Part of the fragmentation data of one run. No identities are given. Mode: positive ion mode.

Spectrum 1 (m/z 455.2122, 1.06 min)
strong (>30%): 195.0754 223.0702
medium (5-30%): 112.1114 144.0836 185.0973 188.0708 224.0716 225.0838 229.1534 294.1441

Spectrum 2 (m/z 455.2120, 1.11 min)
strong (>30%): 116.0676 188.0711 195.0739 205.0962 223.0709
medium (5-30%): 178.0825 187.1013 226.1201 261.1224 346.2047

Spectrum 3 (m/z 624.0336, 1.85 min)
strong (>30%): 622.0296
medium (5-30%): 477.9892 540.0056
weak (<5%): 455.9871 475.9949 558.0145

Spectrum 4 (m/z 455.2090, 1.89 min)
strong (>30%): 195.0750 223.0723
medium (5-30%): 116.0687 129.1014 136.0770 179.0824 184.0613 211.1107 224.0774 322.1545

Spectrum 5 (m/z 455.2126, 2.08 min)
strong (>30%): 223.0693
medium (5-30%): 116.0692 136.0742 195.0758 196.0816 241.0823 272.1544 277.1257 294.1440 322.1342

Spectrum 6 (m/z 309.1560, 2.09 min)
strong (>30%): 129.0248 173.0499 181.0495 184.1081 225.0738 231.0656 275.0895
medium (5-30%): 120.0799 129.1010 151.0357

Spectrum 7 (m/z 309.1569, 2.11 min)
strong (>30%): 129.0259 181.0478 225.0751 231.0675 275.0898
medium (5-30%): 132.0380 151.0402 173.0503 182.0501 188.0447

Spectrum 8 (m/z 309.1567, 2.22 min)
strong (>30%): 129.0250 151.0376 181.0490 225.0749 231.0655 260.0666 275.0910
medium (5-30%): 173.0520 276.0943 280.1222

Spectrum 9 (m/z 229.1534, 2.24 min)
strong (>30%): 130.0636 143.0725 144.0795 158.0945 212.0360
medium (5-30%): 146.0575 156.0796 167.0753 168.0807 196.0743

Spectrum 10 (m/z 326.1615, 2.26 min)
strong (>30%): 148.0608 220.1183
medium (5-30%): 107.0512 150.0532 162.0097 164.0722 233.0134 246.0463 261.0155 326.1569

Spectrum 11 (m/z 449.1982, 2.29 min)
strong (>30%): 449.1977
medium (5-30%): 110.0716 169.1315 182.0650 195.0739 195.1130 207.1092 213.0691 242.1009 317.1713

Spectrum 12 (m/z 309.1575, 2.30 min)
strong (>30%): 129.0255 181.0495 225.0753 231.0650 275.0909
medium (5-30%): 151.0387 153.0531 173.0516 260.0677 276.0941

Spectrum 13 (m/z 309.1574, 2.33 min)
strong (>30%): 129.0256 181.0489 225.0750 231.0647 275.0912
medium (5-30%): 151.0383 173.0519 242.0566 260.0666 276.0941

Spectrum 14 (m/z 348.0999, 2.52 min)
strong (>30%): 135.0555 151.0495 187.1073 198.0571 212.0376
medium (5-30%): 136.0591 152.0683 180.0108 313.1037 346.0845

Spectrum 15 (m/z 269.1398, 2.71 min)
strong (>30%): 269.1397
medium (5-30%): 91.0503 122.0826 135.0907 137.0596 145.0607 149.0701 176.1133 252.1029 254.1150

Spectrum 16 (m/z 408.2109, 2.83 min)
strong (>30%): 110.0689 120.0794 129.1020 159.0872 183.1108 187.1022 195.1064 201.1192 262.1029 323.1916

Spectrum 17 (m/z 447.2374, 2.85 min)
strong (>30%): 116.0678 120.0802 129.1004 140.1000 143.1127 171.0762 173.1246 195.1089 201.1218 229.1159

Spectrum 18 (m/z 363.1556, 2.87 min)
strong (>30%): 283.0565 305.1511 363.1545
medium (5-30%): 116.0687 129.1001 137.0204 150.0839 163.0344 226.1127 255.0638

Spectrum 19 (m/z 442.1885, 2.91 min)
strong (>30%): 110.0693 129.0982 198.0867 252.0989 254.1119 258.1410 269.1219 315.1273 369.1711 414.1962

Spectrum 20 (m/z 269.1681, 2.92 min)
strong (>30%): 105.0670 107.0819 119.0845 121.0991 131.0814 133.0972 145.0970 147.1127 182.0603 241.0323

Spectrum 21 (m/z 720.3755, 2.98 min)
strong (>30%): 126.0541 186.1216 204.0846 214.1173 283.1345 301.1518 382.2045 400.2164 413.2357 517.2981

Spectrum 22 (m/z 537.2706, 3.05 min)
strong (>30%): 129.1007 136.0763 137.0209 182.0789 205.0168 223.0282 241.0348 254.1563 283.0582 284.0605

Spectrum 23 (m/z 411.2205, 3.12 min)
strong (>30%): 129.1013 136.0732 150.0905 226.1170 266.0938 281.1140 299.1335 314.0955 315.0915 322.1384

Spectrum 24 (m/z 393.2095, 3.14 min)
strong (>30%): 393.2096
medium (5-30%): 216.0875 240.0875 300.1075
weak (<5%): 120.0804 129.1022 136.0756 204.0867 230.1039 246.0991

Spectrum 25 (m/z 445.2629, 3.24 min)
strong (>30%): 110.0707 116.0682 120.0811 136.0752 159.0923 201.1232 215.1367 229.1204 243.1318 345.1095

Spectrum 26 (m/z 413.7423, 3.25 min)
strong (>30%): 110.0711 116.0681 120.0800 129.1028 130.0649 147.1162 155.0812 197.1298 199.1449 256.1717

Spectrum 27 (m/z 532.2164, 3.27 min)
strong (>30%): 473.1435
medium (5-30%): 231.0666 265.0844 275.0893 293.0805 297.1112 325.1072 342.1090 474.1456 532.2209

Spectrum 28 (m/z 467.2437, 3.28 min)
strong (>30%): 467.2458
medium (5-30%): 116.0702 120.0804 129.1028 136.0765 163.0492 187.1040 195.1504 215.1349 266.1101

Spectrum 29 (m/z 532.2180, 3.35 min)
strong (>30%): 473.1438
medium (5-30%): 265.0845 275.0903 293.0777 297.1122 325.1052 474.1483 532.2175
weak (<5%): 231.0641 342.1118

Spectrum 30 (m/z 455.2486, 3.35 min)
strong (>30%): 129.1014 136.0769 155.0707 159.0873 175.0957 176.1061 201.1216 269.1277 315.1324 453.2196

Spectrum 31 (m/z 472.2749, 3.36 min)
strong (>30%): 111.0443 125.0595 133.0866 155.0705 173.0811 177.1125 221.0806 287.1448 305.1590 455.2528

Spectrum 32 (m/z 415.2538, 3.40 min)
strong (>30%): 102.0586 129.1017 133.0855 145.0516 166.0864 177.1114 201.1225 202.1063 240.1294 290.1376

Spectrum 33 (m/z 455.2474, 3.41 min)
strong (>30%): 120.0803 129.1019 136.0758 194.1145 220.1201 222.1107 247.1050 329.1470 452.2144 453.2092

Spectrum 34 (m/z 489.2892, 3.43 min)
strong (>30%): 110.0705 120.0792 129.1013 133.0860 136.0762 173.1286 183.1126 185.1629 201.1209 279.1307

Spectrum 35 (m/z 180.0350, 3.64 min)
strong (>30%): 137.0168 165.0117
medium (5-30%): 166.0136 167.0081 180.0352
weak (<5%): 106.0656 110.0047 138.0197 139.0138

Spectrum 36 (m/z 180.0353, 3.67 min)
strong (>30%): 137.0171 165.0114
medium (5-30%): 138.0189 166.0135 180.0350
weak (<5%): 107.0734 167.0083

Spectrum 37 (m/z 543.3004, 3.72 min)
strong (>30%): 99.0437 111.0449 125.0597 133.0851 155.0698 177.1107 403.0937
medium (5-30%): 136.0747 173.0818 199.0974

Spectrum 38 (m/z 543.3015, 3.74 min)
strong (>30%): 99.0441 111.0437 133.0852 155.0701 177.1118 541.2612
medium (5-30%): 125.0597 173.0804 175.0954 187.1074

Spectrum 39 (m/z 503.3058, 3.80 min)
strong (>30%): 129.1036 133.0852 136.0720 177.1113
medium (5-30%): 120.0793 187.1056 197.1279 201.1244 240.0631 251.0921

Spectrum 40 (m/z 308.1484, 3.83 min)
strong (>30%): 150.0902 180.0989 181.1038 188.0762 264.1175 308.1469
medium (5-30%): 125.0217 134.0978 162.0644 177.0510

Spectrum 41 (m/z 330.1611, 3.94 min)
strong (>30%): 233.0685 308.1453 330.1658
medium (5-30%): 123.0419 174.0741 189.0776 263.0795 269.0435 277.0929 286.1319

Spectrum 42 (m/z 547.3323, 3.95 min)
strong (>30%): 133.0859 177.1119
medium (5-30%): 129.1030 136.0748 171.0762 180.1014 215.1379 229.1541 259.1053 403.0936

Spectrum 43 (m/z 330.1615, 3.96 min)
strong (>30%): 120.0822 138.0929 145.0129 159.0933 164.0683 189.0783 251.0816 308.1494 330.1613
medium (5-30%): 105.0698

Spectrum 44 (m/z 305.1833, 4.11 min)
strong (>30%): 180.1005
medium (5-30%): 120.0792 121.0874 136.0746 138.0901 164.0692 181.1032
weak (<5%): 122.0901 136.1110 162.0905

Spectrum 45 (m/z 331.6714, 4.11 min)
strong (>30%): 180.1001 283.0936 284.0959
medium (5-30%): 108.0799 168.1003 209.1278 277.1153 282.0855
weak (<5%): 150.0896 289.1155

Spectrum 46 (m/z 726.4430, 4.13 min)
strong (>30%): 133.0847 177.1103
medium (5-30%): 134.0870 145.0846 189.1098 221.1355 233.1362 709.4155 710.4172 726.4413

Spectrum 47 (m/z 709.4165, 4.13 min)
strong (>30%): 133.0845 177.1103
medium (5-30%): 131.0685 145.0844 175.0943 178.1145 189.1110 221.1355 233.1357 277.1610

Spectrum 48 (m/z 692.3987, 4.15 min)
strong (>30%): 133.0842 155.0685 177.1098 675.3712
medium (5-30%): 99.0424 173.0795 199.0937 287.1453 305.1553 676.3758

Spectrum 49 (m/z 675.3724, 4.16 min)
strong (>30%): 133.0842 155.0682 177.1098 673.3333
medium (5-30%): 99.0429 111.0421 125.0585 173.0788 199.0928 239.1441

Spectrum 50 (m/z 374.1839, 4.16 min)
strong (>30%): 374.1831
medium (5-30%): 145.0150 163.0257 188.0672 189.0416 207.0512 233.0651 277.0904 351.1290 352.1707

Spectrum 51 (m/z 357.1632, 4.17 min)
strong (>30%): 161.0628 183.0760 189.0416 233.0666 251.0762 335.1479 357.1618
medium (5-30%): 139.0492 277.0925 313.1340

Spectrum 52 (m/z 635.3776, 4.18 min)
strong (>30%): 133.0839 177.1093
medium (5-30%): 129.1016 131.0683 134.0868 136.0715 175.0917 178.1109 221.1354 291.1679

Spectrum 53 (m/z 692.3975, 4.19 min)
strong (>30%): 133.0837 155.0682 177.1089 675.3669
medium (5-30%): 99.0413 111.0433 136.0741 199.0906 261.1282 676.3704

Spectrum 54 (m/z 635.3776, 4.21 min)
strong (>30%): 133.0841 177.1085
medium (5-30%): 129.0980 136.0739 164.0678 180.0983 215.1366 309.1747 396.1950 635.3736

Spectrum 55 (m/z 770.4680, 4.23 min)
strong (>30%): 133.0846 177.1104
medium (5-30%): 145.0842 189.1100 221.1356 233.1352 277.1615 753.4411 754.4407 770.4657

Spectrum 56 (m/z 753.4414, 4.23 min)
strong (>30%): 133.0845 177.1098
medium (5-30%): 101.0596 131.0687 134.0880 145.0843 178.1131 189.1101 215.1245 221.1363

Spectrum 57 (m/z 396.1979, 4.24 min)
strong (>30%): 396.1976
medium (5-30%): 145.0147 163.0252 207.0514 233.0671 263.0780 277.0931 352.1703 374.1838 374.6842

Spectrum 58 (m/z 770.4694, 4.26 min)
strong (>30%): 133.0850 177.1104
medium (5-30%): 134.0881 145.0839 189.1103 221.1363 233.1363 277.1615 753.4405 770.4657

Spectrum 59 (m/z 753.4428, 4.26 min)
strong (>30%): 133.0849 177.1105
medium (5-30%): 134.0881 145.0856 175.0942 221.1359 233.1388 265.1613 277.1584 753.4406

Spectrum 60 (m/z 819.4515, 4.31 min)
strong (>30%): 819.4539
weak (<5%): 133.0849 177.1105

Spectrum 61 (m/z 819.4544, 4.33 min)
strong (>30%): 819.4553
weak (<5%): 133.0857 177.1114

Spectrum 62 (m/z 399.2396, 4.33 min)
strong (>30%): 133.0850 145.0852
medium (5-30%): 99.0437 101.0589 102.0660 139.0853 146.0896 177.1111 189.1087 195.1219

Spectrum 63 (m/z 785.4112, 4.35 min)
strong (>30%): 785.4123
weak (<5%): 133.0853 178.1134

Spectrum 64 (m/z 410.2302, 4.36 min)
strong (>30%): 133.0858 177.1098 249.0389 261.1281 305.1547 317.1562 349.1805 361.1824 393.2068 405.2055

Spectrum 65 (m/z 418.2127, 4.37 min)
strong (>30%): 418.2118
medium (5-30%): 145.0151 180.1005 189.0411 233.0679 263.0773 277.0954 299.1419 349.1802 396.1997

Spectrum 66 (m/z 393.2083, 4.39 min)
strong (>30%): 111.0451 180.1022 287.1429 303.1385 305.1564 331.1681 347.1628 349.1794 391.1941 393.2073

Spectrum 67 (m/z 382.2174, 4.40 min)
strong (>30%): 145.0151 161.0634 174.0720 189.0420 207.0525 233.0675 240.1108 251.0790 277.0934 359.1783

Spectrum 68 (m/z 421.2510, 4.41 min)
strong (>30%): 133.0850 145.0846 177.1105
medium (5-30%): 99.0427 101.0587 139.0854 180.1007 189.1097 239.1452 419.2101

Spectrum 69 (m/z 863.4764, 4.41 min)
strong (>30%): 863.4777
weak (<5%): 133.0843 177.1105

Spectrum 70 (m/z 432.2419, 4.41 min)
strong (>30%): 133.0844 177.1101 261.1278 305.1553 317.1534 349.1804 361.1795 393.2061 405.2058
medium (5-30%): 217.1018

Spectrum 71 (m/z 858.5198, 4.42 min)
strong (>30%): 133.0853 177.1107
medium (5-30%): 145.0851 175.0952 215.1254 221.1358 265.1607 277.1612 841.4917 858.5184

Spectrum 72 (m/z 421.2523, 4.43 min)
strong (>30%): 133.0853 145.0851
medium (5-30%): 101.0588 102.0665 134.0909 177.1104 180.0997 189.1103
weak (<5%): 239.1471 295.1666

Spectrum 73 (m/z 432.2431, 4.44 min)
strong (>30%): 133.0847 177.1109 305.1548 317.1558 349.1808 361.1804 393.2067 405.2062
medium (5-30%): 261.1294 394.2076

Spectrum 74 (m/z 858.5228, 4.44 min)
strong (>30%): 133.0849 177.1107
medium (5-30%): 131.0692 175.0945 178.1156 189.1112 221.1366 841.4954 842.4988 858.5211

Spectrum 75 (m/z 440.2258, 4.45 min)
strong (>30%): 440.2246
medium (5-30%): 233.0689 251.0777 261.1273 277.0935 349.1815 361.1798 393.2079 418.2109 437.2325

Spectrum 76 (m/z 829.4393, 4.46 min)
strong (>30%): 829.4412
weak (<5%): 133.0860 177.1115 808.4609

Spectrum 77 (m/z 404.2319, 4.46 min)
strong (>30%): 99.0437 111.0444 122.0636 133.0851 144.0778 155.0697
medium (5-30%): 100.0514 129.0540 177.1113 180.1021

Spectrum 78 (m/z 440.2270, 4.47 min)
strong (>30%): 440.2265
medium (5-30%): 133.0848 180.1007 233.0684 255.1151 277.0981 349.1836 396.1995 418.2126 437.2339

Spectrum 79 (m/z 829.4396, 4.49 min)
strong (>30%): 829.4402
weak (<5%): 117.0879 133.0865 155.0671 177.1111 180.0993 182.0781 217.1049 481.2548 825.4739

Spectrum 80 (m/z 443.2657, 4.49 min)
strong (>30%): 133.0859 145.0855 177.1118
medium (5-30%): 101.0598 102.0663 131.0692 134.0891 141.0647 146.0909 189.1111

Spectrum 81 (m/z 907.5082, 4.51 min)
strong (>30%): 907.5093
weak (<5%): 133.0851 177.1105

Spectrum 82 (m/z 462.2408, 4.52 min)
strong (>30%): 462.2406
medium (5-30%): 133.0856 233.0692 277.0956 349.1822 393.2087 437.2344 440.2258 440.7268 449.2357

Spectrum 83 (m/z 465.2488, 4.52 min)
strong (>30%): 462.2402 462.7404 465.2481
medium (5-30%): 233.0696 277.0951 349.1827 393.2087 405.2083 437.2360 463.2421

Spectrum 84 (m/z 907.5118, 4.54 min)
strong (>30%): 907.5122
weak (<5%): 133.0867 134.0907 175.0979 177.1124

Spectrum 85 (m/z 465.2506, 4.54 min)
strong (>30%): 462.2411 462.7443 465.2498
medium (5-30%): 133.0855 233.0685 349.1855 393.2115 437.2375 449.2328 463.2444

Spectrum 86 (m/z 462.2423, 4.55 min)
strong (>30%): 462.2413
medium (5-30%): 133.0858 180.1021 189.0431 233.0685 305.1581 393.2083 405.2079 437.2346 440.2304

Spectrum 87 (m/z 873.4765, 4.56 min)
strong (>30%): 873.4771
weak (<5%): 133.0860 155.0713 177.1123 305.1814 869.5256

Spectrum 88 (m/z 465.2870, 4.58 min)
strong (>30%): 133.0878 177.1139 344.1759
medium (5-30%): 101.0613 134.0904 145.0877 195.1253 247.1215 290.1649 345.1791

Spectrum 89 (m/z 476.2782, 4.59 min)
strong (>30%): 133.0873 177.1143 305.1598 317.1598 349.1873 361.1873 393.2145 405.2153 437.2407 449.2416

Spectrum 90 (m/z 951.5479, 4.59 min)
strong (>30%): 951.5490
weak (<5%): 133.0876 134.0900 177.1147 178.1165

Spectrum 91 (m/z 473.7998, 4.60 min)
strong (>30%): 133.0875 177.1142 261.1339 349.1869 393.2146 437.2415 449.2414
medium (5-30%): 145.0871 305.1607 405.2146

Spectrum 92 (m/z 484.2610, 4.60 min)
strong (>30%): 484.2600
medium (5-30%): 133.0872 233.0724 305.1601 393.2138 405.2134 437.2401 449.2395 462.2466 481.2691

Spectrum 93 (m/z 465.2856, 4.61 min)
strong (>30%): 344.1761
medium (5-30%): 133.0874 145.0871 177.1129 247.1215 290.1648 345.1772
weak (<5%): 101.0605 221.1056 326.1638

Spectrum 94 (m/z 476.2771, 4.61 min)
strong (>30%): 133.0871 177.1134 305.1587 349.1882 361.1877 393.2140 405.2122 437.2418 449.2402
medium (5-30%): 261.1335

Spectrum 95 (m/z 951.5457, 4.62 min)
strong (>30%): 951.5466
weak (<5%): 133.0885 134.0909 177.1142 178.1174 180.1015 221.1366 305.1907 309.1909 947.5881

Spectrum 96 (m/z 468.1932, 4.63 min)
strong (>30%): 344.1755 468.1932
medium (5-30%): 133.0871 247.1217 290.1628 345.1773
weak (<5%): 221.1054 233.1046

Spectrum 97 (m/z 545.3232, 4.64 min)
strong (>30%): 133.0871 177.1144
medium (5-30%): 111.0451 137.0604 155.0721 195.1243 287.1501 542.2834 542.7847 543.2896

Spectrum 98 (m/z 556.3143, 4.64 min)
strong (>30%): 133.0870 155.0711 177.1136 217.1072 261.1342 305.1590 349.1862 393.2117 437.2395
medium (5-30%): 481.2659

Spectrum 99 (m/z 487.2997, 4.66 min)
strong (>30%): 133.0875 177.1138
medium (5-30%): 101.0615 102.0694 124.0823 134.0905 145.0880 180.1045 484.2595 484.7602

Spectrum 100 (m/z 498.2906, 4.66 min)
strong (>30%): 133.0871 177.1139 305.1602 349.1876 393.2140 405.2132 437.2399 449.2401 481.2672 493.2662

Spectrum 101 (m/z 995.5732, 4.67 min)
strong (>30%): 995.5746
weak (<5%): 133.0869 134.0896 177.1130 178.1182 219.1243 991.6353

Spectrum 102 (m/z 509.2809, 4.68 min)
strong (>30%): 506.2717 506.7750 509.2823
medium (5-30%): 233.0733 349.1878 393.2144 437.2409 481.2671 493.2682 507.2766

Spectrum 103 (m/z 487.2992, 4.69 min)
strong (>30%): 133.0877 177.1140
medium (5-30%): 101.0623 102.0671 145.0868 180.1025 221.1054 484.2572 484.3058 484.7612

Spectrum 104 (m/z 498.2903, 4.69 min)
strong (>30%): 133.0872 177.1134 305.1600 349.1872 393.2135 405.2148 437.2395 449.2400 481.2684 493.2674

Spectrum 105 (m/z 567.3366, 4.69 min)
strong (>30%): 133.0876 177.1138
medium (5-30%): 111.0451 137.0605 155.0718 195.1244 199.0984 564.2965 564.7979 565.3032

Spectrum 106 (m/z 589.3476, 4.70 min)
strong (>30%): 586.3099 586.8120 587.3165 587.8171
medium (5-30%): 133.0869 177.1140 261.1335 305.1586 393.2138 437.2424

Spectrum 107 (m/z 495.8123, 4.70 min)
strong (>30%): 133.0870 145.0875 177.1139 305.1576 349.1864 393.2141 437.2413 481.2681 492.7584 493.2640

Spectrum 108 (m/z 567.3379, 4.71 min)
strong (>30%): 133.0874 177.1136
medium (5-30%): 111.0452 113.0614 137.0610 145.0868 155.0722 564.2991 564.7975 565.2993

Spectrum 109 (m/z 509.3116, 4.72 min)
strong (>30%): 133.0875 145.0877 177.1143
medium (5-30%): 101.0607 102.0680 131.0713 134.0913 239.1523 506.2733 506.7773

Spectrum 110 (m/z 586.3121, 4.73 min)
strong (>30%): 586.3113
medium (5-30%): 133.0875 177.1143 180.1023 233.0714 243.1252 349.1871 393.2148 437.2408 564.2968

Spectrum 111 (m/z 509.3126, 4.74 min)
strong (>30%): 133.0874 177.1138
medium (5-30%): 101.0599 102.0670 134.0922 145.0875 189.1132 201.1259 506.2721 506.7745

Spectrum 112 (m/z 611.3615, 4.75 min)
strong (>30%): 133.0871 608.3228 608.8260 609.3289 609.8312
medium (5-30%): 177.1134 343.1682 344.1756 393.2145 437.2400

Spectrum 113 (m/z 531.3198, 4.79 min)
strong (>30%): 133.0859 177.1121
medium (5-30%): 101.0590 145.0856 175.0959 221.1372 239.1485 528.2806 528.7805 529.2836

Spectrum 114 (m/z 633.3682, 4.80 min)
strong (>30%): 133.0859 177.1118 630.3300 630.8312 631.3339
medium (5-30%): 155.0697 243.1225 305.1566 331.1743 631.8360

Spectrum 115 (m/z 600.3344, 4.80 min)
strong (>30%): 133.0851 177.1103 305.1570 349.1841 393.2095 437.2353 481.2624
medium (5-30%): 180.1015 261.1299 525.2880

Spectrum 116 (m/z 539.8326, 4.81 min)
strong (>30%): 133.0859 177.1123 349.1830 393.2090 437.2357 481.2620 525.2888
medium (5-30%): 305.1570 493.2611 537.2901

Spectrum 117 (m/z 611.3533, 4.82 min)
strong (>30%): 133.0856 177.1112 345.1795 470.2631 486.2574
medium (5-30%): 111.0440 346.1829 471.2650 608.8152 609.3195

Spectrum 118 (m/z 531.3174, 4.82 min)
strong (>30%): 133.0854 177.1113
medium (5-30%): 101.0585 102.0672 134.0887 145.0848 180.1013 189.1115 528.2774 528.7796

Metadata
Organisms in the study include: Homo sapiens, Rattus norvegicus
Acquired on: maXis
Preparation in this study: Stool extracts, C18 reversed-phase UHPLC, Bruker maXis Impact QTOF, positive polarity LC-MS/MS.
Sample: method: C18 RP-UHPLC, positive mode, Bruker maXis Impact; material: stool
Title: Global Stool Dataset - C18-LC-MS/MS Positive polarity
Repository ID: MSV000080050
